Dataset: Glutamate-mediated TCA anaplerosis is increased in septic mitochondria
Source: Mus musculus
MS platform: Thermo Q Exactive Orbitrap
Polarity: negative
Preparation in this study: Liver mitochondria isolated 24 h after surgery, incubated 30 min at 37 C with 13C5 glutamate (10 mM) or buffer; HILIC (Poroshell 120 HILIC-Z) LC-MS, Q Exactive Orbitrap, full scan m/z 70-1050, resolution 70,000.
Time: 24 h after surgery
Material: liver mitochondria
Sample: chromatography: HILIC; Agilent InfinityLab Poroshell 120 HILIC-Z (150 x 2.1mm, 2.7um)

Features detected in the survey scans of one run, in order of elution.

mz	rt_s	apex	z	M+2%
401.117	91	1.8e6	1	-
445.157	91	1.1e6	-	-
684.268	91	4.0e5	-	-
380.087	91	3.1e5	-	-
101.024	92	1.5e6	-	-
341.092	92	1.3e6	-	-
180.088	92	1.1e6	-	-
143.035	92	3.6e5	-	-
239.078	92	3.1e5	-	-
559.201	92	2.0e5	-	-
113.024	92	8.8e5	-	-
79.957	92	8.2e5	-	-
113.930	92	6.9e5	-	-
551.161	92	4.7e5	-	-
208.057	92	4.1e5	-	-
683.281	92	3.4e5	-	-
720.205	92	3.0e5	-	-
114.042	92	2.6e5	-	-
106.772	92	2.3e5	-	-
152.830	92	2.2e5	-	-
547.201	92	2.0e5	-	-
208.060	93	1.7e6	-	-
208.059	93	7.5e5	-	-
131.035	93	3.0e5	-	-
802.281	93	2.1e5	-	-
808.237	93	2.1e5	-	-
214.049	93	2.0e5	-	-
221.067	93	2.3e6	-	-
161.046	93	8.5e5	-	-
75.009	93	8.2e5	-	-
458.189	93	7.1e5	-	-
586.247	93	4.4e5	1	-
85.029	93	2.8e5	-	-
683.299	93	2.4e5	-	-
96.009	93	2.1e5	-	-
71.013	94	7.3e5	-	-
473.164	94	4.6e5	-	-
137.548	94	4.4e5	-	-
99.259	94	3.9e5	-	-
527.211	94	3.8e5	-	-
99.147	94	3.5e5	-	-
180.060	94	2.2e5	-	-
342.127	94	2.2e5	-	-
126.031	94	2.1e5	-	-
99.147	94	1.3e6	-	-
79.957	94	1.3e6	-	-
550.211	94	9.3e5	-	-
545.221	94	8.7e5	1	-
401.149	94	4.6e5	-	-
171.103	94	3.7e5	-	-
243.063	94	2.7e5	-	-
467.128	94	2.5e5	-	-
548.167	94	2.3e5	-	-
209.065	95	1.5e6	-	-
452.136	95	8.7e5	-	-
609.190	95	8.6e5	-	-
267.074	95	6.1e5	-	-
129.019	95	1.9e5	-	-
101.024	96	1.0e6	-	-
79.957	96	1.0e6	-	-
553.961	96	2.6e5	-	-
546.441	96	2.4e5	-	-
95.025	96	2.3e5	-	-
585.179	96	1.9e5	-	-
179.056	96	1.5e6	-	-
159.103	96	9.3e5	-	-
209.062	96	4.7e5	-	-
209.071	96	4.1e5	-	-
259.105	96	2.2e5	-	-
401.107	96	2.0e5	-	-
71.014	97	8.9e5	-	-
683.273	97	4.2e5	-	-
85.030	97	3.0e5	-	-
208.073	97	2.8e5	-	-
459.193	97	2.3e5	-	-
515.210	97	3.2e5	-	-
401.151	98	3.3e5	-	-
89.024	98	2.4e6	-	-
122.025	98	7.1e5	-	-
71.013	98	6.2e5	-	-
143.071	98	2.5e5	-	-
688.239	98	2.3e5	-	-
127.015	99	9.6e5	-	-
101.025	100	1.3e6	-	-
559.236	100	3.9e5	-	-
339.284	100	3.5e5	-	-
105.038	100	2.1e5	-	-
181.010	100	9.9e5	-	-
71.013	100	7.0e5	-	-
134.047	100	6.7e5	-	-
493.144	100	2.4e5	-	-
76.028	101	5.1e6	-	-
341.099	101	2.9e6	1	-
79.957	101	8.7e5	-	-
161.046	101	8.5e5	-	-
73.030	101	2.6e5	-	-
678.055	101	2.5e5	-	-
125.024	101	1.9e5	-	-
89.024	101	1.8e6	-	-
159.103	101	1.5e6	-	-
103.040	101	9.3e5	-	-
115.040	101	5.2e5	-	-
87.045	102	1.0e6	-	-
87.009	102	4.8e5	-	-
114.020	102	2.6e5	-	-
683.273	102	2.5e5	-	-
82.586	102	2.2e5	-	-
89.023	103	6.5e5	-	-
529.226	104	5.8e5	-	-
342.954	104	2.3e5	-	-
341.101	104	2.1e6	-	-
181.010	104	1.3e6	-	-
522.184	104	4.2e5	1	-
71.014	104	3.9e5	-	-
221.025	105	1.6e6	-	-
707.182	105	2.5e5	-	-
87.045	105	9.5e5	-	-
765.226	105	7.3e5	1	-
178.958	105	2.6e5	-	-
551.163	105	2.2e5	-	-
208.060	106	8.4e5	-	-
103.040	106	8.2e5	-	-
87.009	106	3.4e5	-	-
75.009	106	9.9e5	-	-
490.161	106	8.6e5	-	-
180.088	106	8.4e5	1	-
159.030	106	3.7e5	-	-
119.034	106	2.5e5	-	-
403.085	106	1.9e5	-	-
159.103	107	1.2e6	-	-
101.025	107	1.0e6	-	-
79.957	107	1.0e6	-	-
134.047	107	7.8e5	-	-
113.025	108	3.9e5	-	-
914.274	108	2.5e5	1	-
131.035	108	2.5e5	-	-
400.093	108	6.2e5	-	-
89.025	109	8.8e5	-	-
121.030	109	8.6e5	-	-
443.100	109	2.4e5	-	-
181.010	110	3.5e6	1	20
79.957	110	1.2e6	-	-
208.060	110	1.0e6	-	-
134.047	110	9.0e5	1	-
101.025	110	8.3e5	-	-
122.025	110	7.5e5	1	-
417.138	110	7.0e5	1	10
263.036	110	7.0e5	1	-
221.025	111	4.5e6	1	29
208.061	111	6.6e5	-	-
116.072	111	6.4e5	-	-
140.995	111	4.9e5	-	-
781.233	112	2.3e5	1	-
102.976	112	1.8e6	-	-
178.958	112	1.7e6	-	-
142.991	112	6.2e5	-	-
425.087	112	3.1e5	1	-
632.185	112	3.1e5	1	-
192.973	112	3.0e5	-	-
158.951	112	2.1e5	-	-
341.101	113	6.1e5	-	-
401.126	113	3.2e5	-	-
483.135	113	1.1e6	-	-
75.917	114	1.0e6	-	-
423.113	114	5.7e5	1	-
212.076	115	4.7e6	-	-
267.147	117	2.8e5	-	-
212.076	118	5.1e6	-	-
208.072	119	4.1e5	-	-
221.025	121	4.0e6	-	-
207.010	121	7.8e5	1	-
79.957	121	6.9e5	-	-
417.138	121	5.9e5	-	-
166.994	121	4.8e5	-	-
258.988	121	2.7e5	-	-
192.994	121	2.4e5	-	-
328.066	121	2.3e5	-	-
170.834	121	2.0e5	-	-
179.015	122	3.2e6	-	-
208.060	122	5.8e5	-	-
164.999	123	5.4e5	-	-
221.025	125	4.0e6	-	-
181.010	125	2.8e6	-	-
208.061	125	5.7e5	-	-
249.979	125	3.6e5	-	-
89.025	126	6.6e5	-	-
291.989	126	2.2e5	-	-
256.992	127	3.8e5	-	-
148.044	127	5.8e5	1	-
208.061	127	4.4e5	-	-
138.999	127	4.0e5	-	-
203.104	127	3.0e5	-	-
232.976	127	2.5e5	-	-
221.025	129	3.6e6	-	-
244.131	130	3.4e5	-	-
342.113	130	2.7e6	-	-
342.113	133	3.8e6	-	-
341.099	134	2.0e5	-	-
683.225	135	3.4e6	1	7
208.060	136	3.6e5	-	-
